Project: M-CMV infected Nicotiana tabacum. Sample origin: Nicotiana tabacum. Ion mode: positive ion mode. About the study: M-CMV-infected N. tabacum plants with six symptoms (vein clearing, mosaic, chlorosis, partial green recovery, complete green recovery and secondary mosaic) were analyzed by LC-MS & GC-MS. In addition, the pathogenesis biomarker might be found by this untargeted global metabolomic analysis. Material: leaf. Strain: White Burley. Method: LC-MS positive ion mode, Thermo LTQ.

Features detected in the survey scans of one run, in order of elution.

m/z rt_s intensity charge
187.1 195 2.3e4 -
369.2 195 2.0e4 1
346.2 195 1.0e4 -
296.3 195 3.3e4 -
295.3 195 2.9e4 -
434.2 195 2.9e4 1
807.4 195 1.9e4 -
265.3 195 1.5e4 -
297.4 195 1.4e4 -
214.1 195 1.4e4 -
422.3 195 9.1e3 -
439.3 196 1.7e4 -
467.1 196 1.5e4 -
350.2 196 1.2e4 -
355.3 196 1.1e4 -
423.3 196 3.3e4 -
492.2 196 2.1e4 1
231.2 196 1.6e4 -
489.4 196 1.5e4 1
405.3 196 1.4e4 -
497.5 196 1.2e4 -
520.4 197 4.9e4 1
226.2 197 2.6e4 -
540.2 197 1.1e4 1
240.1 197 4.8e4 -
268.1 197 3.5e4 -
463.4 197 1.6e4 -
404.3 197 1.4e4 -
273.2 197 1.4e4 -
418.2 197 9.3e3 -
464.5 197 9.0e3 -
241.1 198 3.2e4 -
101.1 199 1.5e4 -
225.1 199 3.2e4 -
247.2 199 1.3e4 -
374.2 199 2.6e4 1
320.5 199 2.1e4 -
86.2 199 1.4e4 -
337.9 200 4.2e4 1
303.5 200 2.5e4 -
487.1 200 1.6e4 -
555.3 200 1.4e4 -
294.3 200 1.3e4 -
365.3 200 1.0e4 -
406.2 200 1.8e4 1
160.2 200 1.6e4 -
309.3 200 1.4e4 -
276.2 200 1.1e4 -
302.2 201 4.1e4 -
307.3 201 2.1e4 -
710.4 201 1.6e4 1
255.2 201 1.4e4 -
726.4 201 1.2e4 -
315.3 202 1.3e4 -
115.1 202 2.0e4 -
215.1 202 1.8e4 -
114.1 202 1.8e4 -
560.4 202 1.4e4 1
462.7 202 1.0e4 -
685.4 202 9.5e3 -
578.6 202 9.2e3 -
105.9 203 5.5e4 -
129.1 203 2.6e4 -
230.1 203 1.2e4 -
238.2 203 1.0e4 -
470.0 203 1.0e4 -
387.2 203 9.0e3 -
268.1 203 4.9e4 -
564.5 203 3.5e4 1
273.3 203 1.9e4 -
229.1 203 1.8e4 -
179.2 203 1.8e4 -
412.4 203 1.6e4 -
104.0 203 1.6e4 -
262.2 203 1.3e4 -
296.0 203 1.2e4 -
536.1 203 1.2e4 -
263.3 203 1.0e4 -
343.2 203 4.6e4 1
435.3 203 1.3e4 -
244.2 203 9.6e3 -
116.0 204 4.3e4 -
272.2 204 3.2e4 -
411.4 204 2.7e4 -
252.1 204 2.2e4 -
430.1 204 1.1e4 -
458.5 204 9.7e3 -
454.9 204 3.5e4 1
329.3 204 2.5e4 -
908.6 204 2.4e4 1
257.2 204 1.9e4 -
324.2 204 1.4e4 -
466.1 204 1.4e4 -
119.0 204 1.3e4 -
518.9 204 1.2e4 -
449.4 204 1.0e4 -
251.2 204 9.1e3 -
552.2 205 1.7e4 1
538.2 205 1.5e4 1
246.1 205 1.4e4 -
327.3 205 9.7e3 -
700.2 206 1.6e4 1
298.1 206 2.3e4 -
716.8 206 1.7e4 1
487.0 206 9.8e3 -
258.1 206 1.4e4 -
688.4 206 1.3e4 -
80.2 206 1.0e4 -
173.0 207 3.4e4 -
873.4 207 2.4e4 1
325.3 207 1.1e4 -
100.0 207 9.7e3 -
903.1 207 9.7e3 -
389.3 207 2.4e4 -
162.1 207 1.5e4 -
886.2 207 1.1e4 -
175.1 208 2.3e4 -
242.1 208 9.6e3 -
214.0 208 4.8e4 -
313.3 208 2.9e4 -
608.5 208 2.0e4 1
508.2 208 1.1e4 -
146.1 209 4.4e4 -
316.2 209 9.3e3 -
326.2 209 4.1e4 -
157.1 209 1.8e4 -
331.2 209 1.6e4 -
379.3 209 1.4e4 -
383.4 209 1.3e4 -
378.2 209 1.3e4 -
384.3 209 1.3e4 -
360.4 209 1.1e4 -
361.4 210 2.6e4 -
362.4 210 2.1e4 -
363.2 210 1.4e4 -
349.2 210 1.3e4 -
377.4 210 1.2e4 -
371.3 210 1.1e4 -
342.2 210 3.7e4 -
407.3 210 1.5e4 -
538.2 210 2.5e4 1
537.4 210 1.9e4 -
293.3 210 1.0e4 -
128.1 210 8.9e3 -
346.2 211 1.8e4 -
667.8 211 1.6e4 -
441.3 211 1.0e4 -
284.1 211 9.6e3 -
569.5 211 2.6e4 -
570.2 211 2.4e4 -
666.5 211 2.4e4 -
777.4 211 2.1e4 -
667.2 211 1.8e4 1
580.6 211 9.9e3 -
394.3 211 9.7e3 -
173.1 212 3.3e4 -
327.3 212 1.7e4 -
305.2 212 5.3e4 1
292.3 212 2.3e4 -
216.2 213 1.6e4 -
303.5 213 1.4e4 -
350.2 213 1.3e4 -
310.2 213 1.3e4 -
440.6 213 9.9e3 -
344.3 213 3.3e4 -
821.2 213 3.3e4 1
345.3 213 1.5e4 -
453.5 213 1.4e4 -
529.4 213 9.0e3 -
335.4 213 3.2e4 -
475.5 213 1.8e4 1
518.1 214 4.0e4 -
91.0 214 2.5e4 -
523.5 214 2.1e4 1
295.2 214 2.1e4 -
468.1 214 1.3e4 -
315.2 214 5.0e4 -
839.4 214 2.9e4 1
320.3 214 2.3e4 -
178.1 214 2.2e4 -
355.3 214 2.0e4 -
841.4 214 1.9e4 -
347.2 214 1.6e4 -
462.2 214 1.2e4 -
300.3 214 1.1e4 -
299.2 215 2.8e4 -
294.2 215 1.6e4 -
298.1 215 1.6e4 -
610.3 215 1.6e4 -
431.4 215 1.0e4 -
166.2 215 5.1e4 -
519.2 215 2.2e4 -
598.1 215 1.4e4 -
253.2 215 1.2e4 -
600.1 215 9.3e3 -
411.4 215 5.2e4 -
406.1 215 3.8e4 -
449.0 215 3.1e4 -
412.5 215 2.4e4 -
227.2 215 2.3e4 -
232.2 215 2.2e4 -
353.3 215 1.9e4 -
226.2 215 1.9e4 -
597.2 215 1.9e4 -
375.8 215 1.9e4 -
418.4 215 1.7e4 -
276.1 215 1.5e4 -
457.5 215 1.5e4 -
456.3 215 1.2e4 -
358.3 215 1.0e4 -
467.5 215 1.0e4 -
693.2 215 9.9e3 1
360.4 216 4.9e4 -
361.2 216 4.4e4 -
413.4 216 4.3e4 -
450.7 216 4.2e4 1
228.0 216 3.5e4 -
594.2 216 3.4e4 -
517.1 216 3.4e4 -
580.3 216 2.7e4 1
417.3 216 2.7e4 1
376.4 216 2.6e4 -
221.0 216 2.1e4 -
316.2 216 2.1e4 -
225.2 216 2.0e4 -
593.3 216 1.9e4 -
312.1 216 1.7e4 -
269.2 216 1.4e4 -
313.2 216 1.4e4 -
547.4 216 1.3e4 -
423.4 216 1.2e4 -
369.3 216 1.2e4 -
771.5 216 1.0e4 -
489.5 216 1.0e4 -
308.5 216 9.8e3 -
695.0 216 9.1e3 -
767.1 216 9.1e3 -
416.2 216 4.7e4 -
414.3 216 4.4e4 -
360.7 216 4.3e4 -
165.2 216 3.5e4 -
381.3 216 3.0e4 -
220.1 216 2.2e4 -
838.9 216 2.1e4 -
599.2 216 2.0e4 -
380.1 216 1.8e4 -
240.2 216 1.7e4 -
336.3 216 1.6e4 -
955.1 216 1.6e4 -
474.3 216 1.6e4 -
341.3 216 1.5e4 -
352.2 216 1.4e4 -
427.3 216 1.4e4 -
592.4 216 1.3e4 -
618.3 216 1.2e4 -
819.5 216 9.9e3 -
480.4 216 9.1e3 -
579.4 217 3.8e4 -
212.2 217 3.0e4 -
450.1 217 2.8e4 -
340.4 217 2.8e4 -
444.0 217 2.2e4 -
359.5 217 2.2e4 -
330.4 217 1.9e4 -
362.3 217 1.8e4 -
617.2 217 1.5e4 -
614.2 217 1.5e4 1
541.4 217 1.5e4 -
460.4 217 1.0e4 -
429.2 217 9.9e3 -
453.4 217 9.8e3 -
405.1 217 3.5e4 -
445.1 217 3.2e4 -
609.7 217 2.5e4 -
332.3 217 2.0e4 -
375.3 217 1.7e4 -
297.3 217 1.7e4 -
170.1 217 1.5e4 -
107.0 217 1.5e4 -
419.3 217 1.4e4 -
754.5 217 1.2e4 -
314.2 217 1.2e4 -
534.4 217 1.2e4 -
430.6 217 1.1e4 -
404.2 217 1.1e4 -
461.4 217 1.0e4 -
949.4 217 9.2e3 -
400.6 217 9.1e3 -
174.2 217 3.8e4 -
140.1 217 2.5e4 -
329.4 217 2.3e4 -
321.2 217 1.9e4 -
335.4 217 1.4e4 -
464.2 217 1.1e4 -
908.6 217 1.0e4 -
887.3 217 9.7e3 1
357.3 218 4.0e4 -
285.3 218 2.0e4 -
303.4 218 1.6e4 -
286.4 218 1.5e4 -
863.5 218 1.5e4 -
722.5 218 3.7e4 1
699.6 218 2.6e4 -
390.4 218 1.1e4 -
343.3 219 1.6e4 -
92.2 219 1.5e4 -
711.5 219 1.3e4 1
420.3 219 5.6e4 -
299.3 220 2.8e4 -
327.3 220 2.3e4 1
85.0 220 2.0e4 -
300.3 220 1.6e4 -
526.4 220 1.0e4 -
306.3 220 1.7e4 -
750.2 220 1.8e4 -
325.3 220 1.4e4 -
411.4 221 3.8e4 1
406.1 221 3.5e4 -
208.1 221 2.1e4 -
388.2 221 1.7e4 -
519.1 221 1.5e4 -
334.2 221 9.6e3 -
845.6 221 2.1e4 1
378.3 221 2.0e4 -
230.2 221 1.3e4 -
478.4 221 1.0e4 1
500.4 221 8.9e3 -
379.4 222 4.0e4 -
472.2 222 2.2e4 -
271.2 222 1.5e4 -
686.3 222 1.4e4 -
377.3 222 1.3e4 -
477.7 222 1.0e4 -
413.4 222 2.7e4 -
386.3 222 1.3e4 -
354.2 222 1.2e4 -
687.3 222 1.1e4 -
477.3 222 9.6e3 -
236.2 223 2.8e4 -
145.1 223 2.6e4 -
162.1 223 2.2e4 -
331.3 223 1.5e4 -
405.3 223 1.3e4 -
711.6 223 1.1e4 1
340.2 223 1.1e4 -
871.1 223 1.1e4 1
271.8 224 2.1e4 -
95.4 225 4.6e4 -
435.3 225 9.4e3 -
383.3 225 9.1e3 -
521.6 225 4.3e4 -
455.4 225 1.8e4 -
462.3 225 1.5e4 -
360.3 225 1.4e4 -
545.5 225 1.4e4 -
892.3 225 1.4e4 1
473.2 225 1.3e4 -
765.1 225 1.2e4 -
365.3 225 1.2e4 -
540.5 225 1.2e4 -
387.2 225 1.4e4 -
546.3 225 1.4e4 1
411.4 225 1.4e4 -
517.1 225 1.3e4 -
262.2 225 1.3e4 -
272.2 225 1.2e4 -
758.1 225 1.1e4 -
536.4 225 1.0e4 -
762.2 225 8.9e3 -
401.4 226 2.1e4 -
472.1 226 2.0e4 -
477.5 226 1.4e4 -
402.2 226 1.3e4 -
821.3 226 4.4e4 1
838.4 226 2.1e4 -
176.1 226 2.1e4 -
270.2 226 1.7e4 -
248.2 226 1.2e4 -
124.0 227 3.5e4 -
861.5 227 2.2e4 1
492.5 227 2.8e4 -
493.5 227 2.0e4 1
331.2 227 1.7e4 -
345.3 227 1.6e4 -
441.3 227 1.0e4 -
160.2 228 1.6e4 -
146.1 228 1.6e4 -
362.3 228 1.5e4 -
451.3 228 1.5e4 -
495.5 228 1.1e4 -
86.2 228 1.7e4 -
94.1 228 1.5e4 -
296.1 228 1.2e4 -
225.1 228 3.0e4 -
226.1 228 1.7e4 -
437.3 228 1.1e4 -
489.5 228 9.5e3 -
315.5 229 2.0e4 -
262.2 229 1.2e4 -
856.2 229 1.1e4 -
